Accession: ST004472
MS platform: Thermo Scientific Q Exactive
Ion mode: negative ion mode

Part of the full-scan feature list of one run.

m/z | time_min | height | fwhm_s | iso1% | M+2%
208.065 | 7.88 | 4.2e6 | 9 | - | -
101.024 | 7.89 | 1.9e6 | 9 | 5 | -
124.991 | 7.90 | 1.9e6 | 7 | - | -
94.925 | 7.94 | 1.1e6 | 54 | - | -
92.928 | 7.95 | 1.6e6 | 55 | - | -
144.012 | 7.95 | 1.1e6 | 10 | - | -
100.022 | 7.97 | 1.0e6 | 10 | - | -
303.146 | 7.97 | 1.8e6 | 6 | 16 | 2
157.036 | 7.99 | 3.1e6 | 17 | - | -
139.984 | 8.00 | 2.3e6 | 8 | - | -
122.976 | 8.02 | 1.8e6 | 15 | 3 | 5
129.019 | 8.02 | 1.1e6 | 13 | 7 | -
261.055 | 8.04 | 2.0e6 | 11 | 10 | -
226.996 | 8.04 | 2.7e6 | 22 | 8 | 34
134.047 | 8.04 | 1.3e6 | 25 | - | -
258.055 | 8.04 | 1.0e6 | 19 | 10 | -
182.930 | 8.05 | 4.3e6 | 12 | 13 | 46
134.894 | 8.05 | 1.5e6 | 21 | - | -
197.808 | 8.08 | 3.0e6 | 15 | 2 | -
160.842 | 8.08 | 3.0e6 | 4 | 3 | 93
195.811 | 8.10 | 2.3e6 | 14 | 2 | -
199.805 | 8.10 | 1.4e6 | 8 | - | -
209.949 | 8.13 | 1.1e7 | 18 | - | -
211.946 | 8.14 | 1.5e6 | 18 | - | -
210.950 | 8.15 | 1.4e6 | 18 | - | -
130.051 | 8.36 | 1.0e6 | 11 | 7 | -
89.024 | 8.48 | 1.2e7 | 18 | - | -
103.040 | 8.48 | 1.2e7 | 13 | 5 | 1
189.040 | 8.57 | 1.0e7 | 11 | 8 | 1
281.099 | 8.78 | 1.1e7 | 11 | 10 | 2
219.106 | 8.78 | 7.3e6 | 10 | 9 | -
254.080 | 8.78 | 7.3e6 | 11 | 10 | 32
218.103 | 8.79 | 7.3e7 | 10 | - | -
437.213 | 8.79 | 6.1e6 | 6 | 20 | 4
582.198 | 8.86 | 2.6e6 | 11 | - | -
204.086 | 8.91 | 1.3e6 | 27 | - | -
203.082 | 8.95 | 1.0e7 | 27 | - | -
119.035 | 8.95 | 1.3e6 | 29 | - | -
147.045 | 8.96 | 2.8e6 | 29 | - | -
164.071 | 9.01 | 7.1e7 | 29 | 10 | -
146.966 | 9.01 | 4.2e6 | 61 | - | -
160.061 | 9.09 | 3.9e6 | 9 | 7 | -
130.134 | 9.09 | 1.1e6 | 3 | - | -
130.039 | 9.11 | 1.2e6 | 6 | - | -
130.134 | 9.15 | 1.4e6 | 9 | - | -
130.051 | 9.16 | 1.7e6 | 9 | - | -
130.041 | 9.17 | 1.3e6 | 3 | 6 | -
130.136 | 9.18 | 1.1e6 | 2 | - | -
126.905 | 9.19 | 1.5e6 | 32 | - | -
349.080 | 9.19 | 5.0e6 | 8 | - | -
116.035 | 9.19 | 1.9e6 | 10 | - | -
268.122 | 9.19 | 1.5e6 | 9 | - | -
201.025 | 9.22 | 2.2e6 | 36 | - | -
130.039 | 9.22 | 1.6e6 | 4 | - | -
582.199 | 9.23 | 2.9e6 | 13 | 33 | -
146.046 | 9.27 | 3.6e6 | 7 | - | -
185.022 | 9.27 | 1.4e6 | 7 | - | -
128.035 | 9.28 | 1.7e7 | 7 | 6 | -
187.072 | 9.28 | 3.3e6 | 8 | 8 | -
231.098 | 9.28 | 2.1e6 | 8 | 11 | -
675.095 | 9.28 | 1.8e6 | 6 | - | -
130.134 | 9.29 | 1.8e6 | 2 | - | -
337.044 | 9.30 | 2.8e7 | 8 | 11 | 2
360.071 | 9.30 | 8.8e6 | 8 | 11 | 2
305.045 | 9.30 | 3.2e6 | 8 | 11 | 4
144.030 | 9.30 | 1.1e6 | 11 | - | -
237.091 | 9.31 | 1.9e7 | 8 | 8 | 4
130.040 | 9.32 | 1.7e6 | 6 | - | -
216.099 | 9.32 | 1.6e6 | 9 | 11 | -
175.024 | 9.33 | 1.3e6 | 10 | - | -
136.891 | 9.38 | 2.0e6 | 11 | - | -
134.894 | 9.38 | 6.2e6 | 11 | - | -
116.928 | 9.38 | 1.1e6 | 14 | - | -
130.039 | 9.39 | 2.6e6 | 5 | - | -
146.966 | 9.47 | 3.7e6 | 25 | - | -
130.039 | 9.51 | 3.7e6 | 8 | - | -
148.043 | 9.51 | 2.1e6 | 4 | - | -
226.075 | 9.51 | 1.6e6 | 20 | 7 | -
212.090 | 9.51 | 2.0e6 | 29 | 10 | -
130.087 | 9.53 | 2.6e8 | 35 | 7 | -
131.084 | 9.54 | 1.0e6 | 28 | - | -
130.040 | 9.56 | 3.5e6 | 3 | 7 | -
94.980 | 9.56 | 1.6e6 | 67 | - | -
293.176 | 9.59 | 1.3e6 | 59 | 19 | -
209.949 | 9.63 | 1.2e6 | 21 | - | -
130.135 | 9.67 | 2.8e6 | 4 | - | -
130.040 | 9.69 | 2.3e6 | 3 | - | -
130.039 | 9.71 | 2.6e6 | 2 | - | -
130.134 | 9.75 | 2.2e6 | 8 | 7 | -
130.039 | 9.76 | 2.4e6 | 6 | 6 | -
271.004 | 9.85 | 1.5e6 | 49 | 4 | -
130.135 | 9.91 | 1.7e6 | 3 | - | -
249.022 | 9.92 | 2.3e6 | 20 | - | -
130.134 | 9.93 | 1.8e6 | 4 | - | -
124.007 | 9.94 | 6.2e7 | 39 | - | -
79.957 | 9.94 | 1.5e6 | 42 | - | -
126.003 | 9.95 | 2.9e6 | 37 | - | -
125.010 | 10.00 | 1.4e6 | 36 | - | -
130.135 | 10.06 | 2.0e6 | 6 | - | -
130.040 | 10.13 | 2.0e6 | 7 | - | -
148.043 | 10.38 | 6.0e6 | 72 | - | -
176.092 | 10.76 | 3.3e6 | 48 | - | -
180.066 | 11.05 | 1.3e7 | 69 | 10 | -
105.989 | 11.05 | 1.1e6 | 89 | - | -
146.966 | 11.07 | 4.9e6 | 38 | - | -
208.985 | 11.41 | 1.2e6 | 73 | - | -
141.017 | 11.45 | 1.2e7 | 76 | - | -
222.134 | 11.50 | 2.6e6 | 7 | - | -
201.025 | 11.53 | 4.7e6 | 28 | 10 | 14
121.029 | 11.57 | 2.1e6 | 383 | 9 | -
128.035 | 11.59 | 1.2e7 | 5 | 6 | 1
360.071 | 11.59 | 4.7e6 | 6 | - | -
124.051 | 11.59 | 1.2e6 | 2 | - | -
231.098 | 11.61 | 1.2e6 | 5 | - | -
337.044 | 11.62 | 1.7e7 | 6 | 11 | 2
237.091 | 11.62 | 1.0e7 | 6 | - | -
187.072 | 11.62 | 2.0e6 | 5 | 8 | -
462.058 | 11.62 | 1.3e6 | 5 | 12 | 3
116.032 | 11.63 | 1.0e6 | 7 | - | -
124.007 | 11.64 | 1.6e8 | 6 | 0 | 5
249.022 | 11.64 | 6.1e6 | 5 | 4 | 9
79.957 | 11.64 | 3.9e6 | 7 | - | -
125.010 | 11.64 | 3.7e6 | 6 | - | -
216.099 | 11.64 | 1.2e6 | 6 | - | -
125.006 | 11.64 | 1.2e6 | 6 | - | -
116.071 | 11.66 | 8.0e7 | 15 | 6 | -
123.963 | 11.67 | 2.1e6 | 6 | - | -
305.045 | 11.68 | 6.8e6 | 47 | - | -
310.091 | 11.69 | 3.2e6 | 8 | 3 | 2
116.111 | 11.69 | 1.1e6 | 5 | 6 | -
302.155 | 11.71 | 3.2e6 | 13 | 6 | -
138.019 | 11.73 | 1.0e6 | 24 | - | -
182.009 | 11.76 | 1.9e6 | 18 | 8 | -
245.043 | 11.78 | 1.4e7 | 10 | 7 | 2
119.976 | 11.78 | 2.9e6 | 20 | 3 | -
94.030 | 11.78 | 1.1e6 | 20 | - | -
379.145 | 11.81 | 2.1e6 | 50 | - | -
222.046 | 12.09 | 1.4e6 | 40 | - | -
220.049 | 12.12 | 4.3e6 | 41 | - | -
245.097 | 12.15 | 3.0e7 | 38 | 3 | -
185.076 | 12.16 | 8.0e7 | 39 | 0 | -
371.159 | 12.16 | 4.7e6 | 34 | - | -
179.056 | 12.16 | 1.2e6 | 39 | 8 | -
248.071 | 12.16 | 1.8e7 | 46 | - | -
123.048 | 12.17 | 9.3e6 | 39 | - | -
92.034 | 12.18 | 2.1e7 | 39 | 0 | -
167.065 | 12.18 | 9.3e6 | 38 | - | -
184.073 | 12.18 | 6.5e6 | 39 | - | -
136.051 | 12.18 | 2.5e6 | 38 | - | -
154.062 | 12.18 | 1.8e6 | 38 | - | -
74.023 | 12.19 | 1.0e7 | 39 | - | -
149.055 | 12.19 | 5.9e6 | 39 | - | -
221.053 | 12.20 | 5.3e7 | 41 | 0 | 33
118.041 | 12.20 | 9.9e6 | 39 | - | -
244.094 | 12.20 | 2.5e6 | 37 | - | -
89.043 | 12.20 | 1.2e6 | 38 | - | -
247.068 | 12.20 | 1.5e6 | 46 | - | -
187.080 | 12.20 | 1.1e6 | 38 | - | -
105.038 | 12.23 | 8.0e6 | 40 | - | -
90.019 | 12.24 | 1.8e6 | 38 | - | -
195.051 | 12.36 | 1.6e6 | 22 | - | -
101.024 | 12.58 | 3.0e6 | 16 | 5 | 1
145.014 | 12.58 | 1.3e7 | 14 | 6 | -
96.045 | 12.62 | 1.4e6 | 11 | 6 | -
140.035 | 12.63 | 2.9e6 | 11 | - | -
184.025 | 12.63 | 1.9e6 | 11 | 8 | 1
85.999 | 12.68 | 1.2e6 | 118 | - | -
165.019 | 12.69 | 1.2e6 | 8 | 9 | -
245.043 | 12.72 | 1.1e7 | 8 | 6 | 2
126.905 | 12.83 | 1.9e6 | 109 | - | -
146.966 | 12.85 | 4.5e6 | 34 | - | -
71.013 | 12.94 | 1.5e6 | 9 | 5 | -
348.087 | 12.95 | 1.2e6 | 7 | 12 | -
134.894 | 12.95 | 1.1e6 | 4 | - | -
115.003 | 12.96 | 1.4e7 | 9 | 4 | -
105.989 | 13.06 | 1.1e6 | 76 | - | -
251.070 | 13.15 | 3.4e6 | 9 | 9 | -
145.014 | 13.18 | 2.6e7 | 10 | 6 | 1
140.035 | 13.18 | 6.3e6 | 8 | 6 | -
101.024 | 13.18 | 6.1e6 | 10 | 5 | -
184.025 | 13.18 | 3.7e6 | 8 | 8 | -
96.045 | 13.18 | 3.2e6 | 8 | 5 | -
108.012 | 13.21 | 2.7e6 | 22 | 2 | 4
348.087 | 13.23 | 2.2e6 | 7 | 11 | 4
167.997 | 13.23 | 1.8e6 | 9 | 3 | 4
188.056 | 13.25 | 1.7e7 | 8 | 8 | 1
117.019 | 13.25 | 6.5e6 | 9 | 5 | 1
115.004 | 13.27 | 2.0e7 | 7 | 4 | 1
195.051 | 13.27 | 6.1e6 | 34 | - | -
71.013 | 13.27 | 2.3e6 | 7 | 4 | -
182.009 | 13.27 | 1.6e6 | 14 | 8 | -
161.045 | 13.27 | 1.5e6 | 10 | 7 | -
88.040 | 13.27 | 1.2e6 | 31 | - | -
118.051 | 13.33 | 3.8e7 | 20 | 5 | 1
251.070 | 13.39 | 4.3e6 | 8 | 8 | 5
164.038 | 13.39 | 1.9e6 | 12 | - | -
132.868 | 13.39 | 1.0e6 | 12 | - | -
144.078 | 13.43 | 1.5e6 | 13 | 6 | 3
188.056 | 13.45 | 2.7e7 | 7 | 8 | 1
144.066 | 13.45 | 1.4e6 | 7 | - | -
131.035 | 13.45 | 1.2e6 | 17 | 6 | -
201.025 | 13.47 | 2.1e6 | 64 | - | -
117.019 | 13.49 | 1.4e7 | 6 | 5 | 1
73.029 | 13.49 | 1.6e6 | 9 | 4 | -
212.093 | 13.49 | 1.2e6 | 7 | 11 | -
152.002 | 13.51 | 3.1e6 | 9 | 4 | 4
320.092 | 13.51 | 2.2e6 | 8 | 10 | 3
87.009 | 13.51 | 1.3e6 | 21 | 4 | -
147.030 | 13.53 | 5.4e6 | 8 | 6 | 1
166.014 | 13.56 | 2.1e7 | 15 | 7 | 1
74.024 | 13.56 | 1.6e7 | 17 | 2 | -
122.025 | 13.56 | 5.9e6 | 15 | 6 | -
304.061 | 13.56 | 4.1e6 | 13 | 11 | -
145.062 | 13.58 | 4.2e7 | 13 | 6 | 1
127.051 | 13.58 | 2.9e6 | 13 | 5 | -
103.003 | 13.58 | 2.5e6 | 7 | - | -
182.009 | 13.61 | 4.2e6 | 6 | 7 | -
94.030 | 13.61 | 3.7e6 | 8 | 5 | -
138.019 | 13.61 | 2.3e6 | 6 | 7 | -
403.555 | 13.61 | 1.5e6 | 10 | 29 | -
133.062 | 13.61 | 1.4e6 | 8 | - | -
288.120 | 13.64 | 4.8e6 | 10 | 14 | -
613.160 | 13.64 | 3.1e6 | 10 | 24 | 10
305.905 | 13.64 | 1.7e6 | 10 | 58 | -
193.035 | 13.64 | 1.7e6 | 16 | 8 | -
328.058 | 13.64 | 1.2e6 | 14 | 10 | -
306.076 | 13.66 | 1.9e8 | 11 | 11 | 4
146.046 | 13.66 | 8.6e7 | 8 | 6 | 1
132.965 | 13.66 | 2.5e6 | 8 | 4 | -
75.008 | 13.66 | 2.2e6 | 74 | - | -
272.089 | 13.66 | 2.0e6 | 11 | 12 | -
133.014 | 13.69 | 1.9e8 | 13 | 4 | 1
128.035 | 13.69 | 1.1e7 | 13 | 6 | 1
115.003 | 13.69 | 9.7e6 | 14 | 4 | 1
102.056 | 13.69 | 9.6e6 | 9 | 4 | 1
89.024 | 13.69 | 2.1e6 | 16 | 3 | -
173.056 | 13.69 | 1.9e6 | 9 | 6 | -
71.013 | 13.69 | 1.4e6 | 14 | 3 | -
306.251 | 13.69 | 1.3e6 | 8 | 10 | -
305.909 | 13.69 | 1.2e6 | 14 | 80 | -
382.550 | 13.72 | 1.6e6 | 11 | 28 | -
316.116 | 13.74 | 7.1e6 | 11 | 11 | 2
242.080 | 13.74 | 2.3e6 | 9 | 8 | -
321.087 | 13.74 | 1.6e6 | 21 | 12 | -
184.001 | 13.74 | 1.3e6 | 11 | - | -
132.030 | 13.77 | 5.0e6 | 11 | - | -
160.061 | 13.77 | 2.4e6 | 11 | 7 | -
98.025 | 13.77 | 1.4e6 | 9 | - | -
219.562 | 13.77 | 1.1e6 | 11 | 21 | -
281.978 | 13.77 | 1.1e6 | 11 | 8 | 11
214.048 | 13.79 | 3.9e7 | 6 | 6 | 1
104.035 | 13.79 | 3.3e7 | 14 | - | -
154.062 | 13.79 | 1.7e7 | 7 | 7 | -
131.082 | 13.79 | 1.0e7 | 7 | 5 | -
174.088 | 13.79 | 9.5e6 | 7 | 6 | -
344.032 | 13.79 | 8.3e6 | 11 | 11 | 9
126.905 | 13.79 | 1.3e6 | 7 | - | -
72.009 | 13.79 | 1.3e6 | 40 | - | -
187.108 | 13.79 | 1.2e6 | 7 | 11 | -
312.025 | 13.81 | 1.5e6 | 9 | 7 | -
202.012 | 13.84 | 3.6e6 | 14 | 6 | 7
132.946 | 13.84 | 2.1e6 | 16 | - | -
272.065 | 13.84 | 1.6e6 | 10 | 7 | 6
157.052 | 13.87 | 3.4e6 | 8 | 6 | 8
216.028 | 13.87 | 1.2e6 | 13 | 9 | 8
606.073 | 13.90 | 1.5e6 | 14 | 19 | 5
156.990 | 13.93 | 3.4e8 | 15 | 4 | 7
352.945 | 13.93 | 2.0e7 | 12 | 8 | 21
254.968 | 13.93 | 1.7e7 | 13 | 7 | 15
450.921 | 13.93 | 7.8e6 | 10 | 11 | 27
310.934 | 13.93 | 4.8e6 | 11 | 6 | 18
408.911 | 13.93 | 3.8e6 | 10 | 8 | 28
548.898 | 13.93 | 2.2e6 | 8 | 12 | 30
392.880 | 13.93 | 1.9e6 | 11 | 8 | 27
142.975 | 13.93 | 1.8e6 | 16 | 9 | 9
452.901 | 13.93 | 1.4e6 | 10 | 8 | 28
506.887 | 13.93 | 1.4e6 | 10 | 10 | 32
490.856 | 13.93 | 1.2e6 | 10 | 9 | 34
644.029 | 13.93 | 1.0e6 | 10 | 22 | 11
294.903 | 13.95 | 2.7e6 | 11 | 5 | 21
158.970 | 13.95 | 2.0e6 | 11 | 5 | 9
346.055 | 13.95 | 1.4e6 | 13 | 10 | -
114.980 | 13.95 | 1.3e6 | 13 | - | -
156.925 | 13.95 | 1.0e6 | 8 | 17 | 26
330.870 | 13.98 | 3.3e6 | 6 | - | -
232.893 | 13.98 | 1.6e6 | 8 | - | -
428.846 | 13.98 | 1.2e6 | 8 | - | -
96.960 | 14.01 | 3.6e7 | 10 | - | -
194.937 | 14.01 | 2.7e6 | 8 | - | -
98.956 | 14.01 | 1.6e6 | 10 | - | -
195.051 | 14.03 | 1.7e6 | 8 | - | -
294.960 | 14.03 | 1.5e6 | 8 | - | -
603.003 | 14.03 | 1.4e6 | 6 | 19 | -
392.937 | 14.03 | 1.3e6 | 6 | - | -
434.947 | 14.03 | 1.2e6 | 6 | - | -
314.896 | 14.03 | 1.1e6 | 6 | - | -
216.919 | 14.03 | 1.1e6 | 8 | - | -
278.929 | 14.03 | 1.1e6 | 8 | - | -
760.078 | 14.03 | 1.1e6 | 9 | 29 | -
126.905 | 14.03 | 1.1e6 | 8 | - | -
662.101 | 14.06 | 4.2e6 | 9 | 27 | 5
336.971 | 14.06 | 3.7e6 | 9 | 11 | 15
565.047 | 14.06 | 3.2e6 | 8 | 18 | -
376.963 | 14.06 | 1.7e6 | 8 | 10 | 14
323.028 | 14.06 | 1.5e6 | 8 | - | -
354.061 | 14.06 | 1.2e6 | 9 | 15 | -
300.049 | 14.06 | 1.1e6 | 9 | - | -
221.030 | 14.06 | 1.1e6 | 20 | - | -
179.056 | 14.08 | 2.1e7 | 9 | 6 | 1
239.077 | 14.08 | 2.0e7 | 9 | 8 | 1
238.994 | 14.08 | 8.8e6 | 12 | 7 | 6
161.045 | 14.08 | 1.6e6 | 9 | 9 | -
744.104 | 14.08 | 1.4e6 | 8 | 27 | -
200.945 | 14.08 | 1.3e6 | 7 | - | -
587.029 | 14.08 | 1.3e6 | 7 | 18 | -
262.955 | 14.08 | 1.2e6 | 7 | - | -
119.017 | 14.11 | 1.0e7 | 22 | 4 | 4
99.006 | 14.11 | 6.4e6 | 25 | 2 | -
278.986 | 14.11 | 2.9e6 | 11 | - | -
418.974 | 14.11 | 2.6e6 | 8 | 10 | 10
186.038 | 14.11 | 1.9e6 | 12 | 7 | -
320.997 | 14.13 | 1.7e7 | 16 | 8 | 6
403.000 | 14.13 | 1.6e7 | 23 | 10 | 6
360.989 | 14.13 | 4.1e6 | 11 | 10 | -
442.992 | 14.13 | 2.5e6 | 14 | 18 | -
246.981 | 14.13 | 2.2e6 | 14 | 7 | -
508.963 | 14.13 | 1.6e6 | 11 | 13 | -
500.976 | 14.13 | 1.5e6 | 8 | 13 | 15
426.022 | 14.13 | 1.4e6 | 10 | - | -
426.961 | 14.13 | 1.3e6 | 10 | 12 | -
333.059 | 14.13 | 1.2e6 | 8 | - | -
582.979 | 14.13 | 1.1e6 | 14 | 17 | 9
590.967 | 14.16 | 1.6e6 | 11 | 15 | 11
328.984 | 14.17 | 2.1e6 | 16 | 8 | -
118.969 | 14.17 | 1.4e6 | 32 | - | -
524.995 | 14.17 | 1.1e6 | 11 | 18 | -
263.012 | 14.19 | 1.3e7 | 54 | 7 | -
485.002 | 14.19 | 9.8e6 | 28 | 15 | 10
567.005 | 14.19 | 6.8e6 | 31 | 14 | 8
649.008 | 14.19 | 4.4e6 | 36 | 18 | 10
672.970 | 14.19 | 1.6e6 | 14 | - | -
754.973 | 14.19 | 1.2e6 | 14 | 24 | -
345.015 | 14.21 | 1.5e7 | 66 | 10 | 3
410.987 | 14.21 | 4.6e6 | 66 | 11 | -
731.011 | 14.21 | 2.6e6 | 38 | - | -
116.928 | 14.21 | 1.7e6 | 35 | - | -
813.014 | 14.21 | 1.4e6 | 37 | - | -
141.071 | 14.23 | 1.0e7 | 7 | - | -
181.009 | 14.23 | 9.1e6 | 78 | 5 | -
427.018 | 14.23 | 7.8e6 | 64 | 12 | 3
116.972 | 14.23 | 4.1e6 | 23 | - | -
140.964 | 14.25 | 1.2e7 | 21 | 5 | -
222.915 | 14.25 | 1.7e6 | 13 | - | -
304.857 | 14.25 | 1.6e6 | 10 | - | -
633.125 | 14.31 | 2.3e6 | 10 | 24 | 14
611.144 | 14.31 | 1.7e6 | 8 | 28 | -
841.096 | 14.31 | 1.5e6 | 9 | 32 | -
362.981 | 14.31 | 1.2e6 | 46 | - | -
305.068 | 14.33 | 2.8e6 | 6 | 23 | -
677.090 | 14.33 | 2.7e6 | 9 | 26 | 11
759.093 | 14.33 | 2.4e6 | 9 | 22 | 18
655.108 | 14.33 | 2.4e6 | 10 | 23 | -
105.038 | 14.33 | 1.6e6 | 24 | - | -
368.052 | 14.33 | 1.5e6 | 9 | 26 | -
316.059 | 14.35 | 1.5e6 | 10 | 24 | -
327.050 | 14.35 | 1.4e6 | 10 | 30 | -
527.970 | 14.38 | 1.7e6 | 12 | - | -
549.951 | 14.38 | 1.4e6 | 13 | - | -
631.955 | 14.38 | 1.3e6 | 13 | - | -
298.931 | 14.38 | 1.1e6 | 16 | - | -
282.957 | 14.40 | 1.9e7 | 21 | 6 | -
305.192 | 14.40 | 2.2e6 | 23 | - | -
223.124 | 14.40 | 1.8e6 | 9 | - | -
387.264 | 14.40 | 1.5e6 | 15 | - | -
365.964 | 14.40 | 1.1e6 | 15 | 36 | -
726.977 | 14.40 | 1.0e6 | 15 | - | -
141.017 | 14.42 | 1.0e9 | 66 | - | -
96.969 | 14.42 | 2.0e7 | 18 | - | -
178.972 | 14.42 | 1.8e7 | 17 | 3 | -
260.975 | 14.42 | 1.0e7 | 19 | 5 | 1
446.963 | 14.42 | 1.0e7 | 25 | 9 | 4
528.966 | 14.42 | 7.3e6 | 24 | 12 | 4
78.959 | 14.42 | 7.3e6 | 17 | - | -
610.970 | 14.42 | 5.1e6 | 26 | 11 | -
127.001 | 14.42 | 3.6e6 | 70 | - | -
692.973 | 14.42 | 2.9e6 | 21 | 15 | -
342.979 | 14.42 | 2.6e6 | 19 | 10 | -
714.955 | 14.42 | 2.5e6 | 29 | - | -
550.949 | 14.42 | 1.3e6 | 15 | - | -
380.934 | 14.42 | 1.1e6 | 13 | - | -
644.974 | 14.42 | 1.1e6 | 20 | 13 | -
200.954 | 14.44 | 2.4e6 | 17 | - | -
373.010 | 14.44 | 1.4e6 | 60 | - | -
127.996 | 14.44 | 1.2e6 | 37 | - | -
632.951 | 14.47 | 1.8e6 | 20 | 17 | -
223.129 | 14.47 | 1.6e6 | 13 | - | -
364.960 | 14.49 | 1.4e7 | 22 | - | -
116.972 | 14.49 | 2.9e6 | 37 | - | -
796.960 | 14.49 | 2.1e6 | 26 | - | -
878.962 | 14.49 | 1.5e6 | 29 | - | -
